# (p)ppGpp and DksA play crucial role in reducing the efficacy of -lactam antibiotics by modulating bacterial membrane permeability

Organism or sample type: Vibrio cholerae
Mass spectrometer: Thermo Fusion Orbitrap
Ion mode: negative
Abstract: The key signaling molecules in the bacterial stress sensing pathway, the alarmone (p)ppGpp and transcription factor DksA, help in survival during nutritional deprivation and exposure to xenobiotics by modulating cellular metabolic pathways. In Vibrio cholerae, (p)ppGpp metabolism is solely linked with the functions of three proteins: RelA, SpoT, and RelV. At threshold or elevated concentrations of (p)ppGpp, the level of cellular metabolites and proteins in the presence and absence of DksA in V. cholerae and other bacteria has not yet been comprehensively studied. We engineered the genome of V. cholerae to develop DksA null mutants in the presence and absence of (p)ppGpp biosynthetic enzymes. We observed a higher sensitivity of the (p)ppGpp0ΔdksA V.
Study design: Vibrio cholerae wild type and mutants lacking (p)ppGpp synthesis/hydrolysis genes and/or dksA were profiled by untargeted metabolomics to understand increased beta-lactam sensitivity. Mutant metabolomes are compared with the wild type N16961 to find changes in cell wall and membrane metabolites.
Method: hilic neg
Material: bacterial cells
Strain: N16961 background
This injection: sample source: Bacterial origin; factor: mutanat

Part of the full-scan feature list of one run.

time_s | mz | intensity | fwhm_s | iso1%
623 | 135.0310 | 7.6e3 | 19 | -
628 | 548.8159 | 1.1e4 | 349 | -
628 | 372.8312 | 5.5e3 | 67 | -
628 | 238.8011 | 5.0e3 | 39 | -
630 | 154.9472 | 5.5e3 | 115 | -
632 | 134.0471 | 3.0e4 | 18 | -
632 | 492.8555 | 5.4e3 | 411 | -
634 | 161.9445 | 6.6e3 | 50 | -
635 | 279.2331 | 6.2e3 | 331 | -
635 | 320.7469 | 4.9e3 | 90 | -
637 | 322.7442 | 6.5e3 | 325 | -
639 | 98.9667 | 5.4e4 | 28 | -
639 | 83.0249 | 3.1e4 | 211 | -
639 | 106.0409 | 1.8e4 | 296 | -
639 | 134.0358 | 5.1e3 | 188 | -
643 | 108.9018 | 6.1e4 | 201 | -
643 | 394.8595 | 1.6e4 | 443 | -
646 | 177.0920 | 5.4e3 | 211 | -
646 | 184.9943 | 5.4e3 | 16 | -
646 | 482.7610 | 5.0e3 | 55 | -
648 | 352.8619 | 2.4e4 | 426 | -
648 | 135.0310 | 7.1e3 | 27 | -
648 | 664.7648 | 5.0e3 | 64 | -
650 | 311.1689 | 3.3e4 | 406 | -
650 | 325.1845 | 2.3e4 | 338 | -
650 | 228.8481 | 9.4e3 | 276 | -
650 | 372.8127 | 6.1e3 | 193 | -
651 | 136.9226 | 5.8e3 | 120 | -
653 | 145.0869 | 1.4e4 | 87 | -
653 | 143.9784 | 5.6e3 | 32 | -
657 | 116.9594 | 8.9e3 | 190 | -
658 | 151.0512 | 5.2e3 | 85 | -
658 | 240.7982 | 4.9e3 | 120 | -
660 | 590.8326 | 5.3e3 | 21 | -
660 | 470.7899 | 5.0e3 | 48 | -
662 | 468.7923 | 7.4e3 | 46 | -
662 | 162.9398 | 7.0e3 | 44 | -
664 | 310.7940 | 4.9e3 | 19 | -
666 | 352.2132 | 5.0e3 | 187 | -
667 | 566.7696 | 5.7e3 | 71 | -
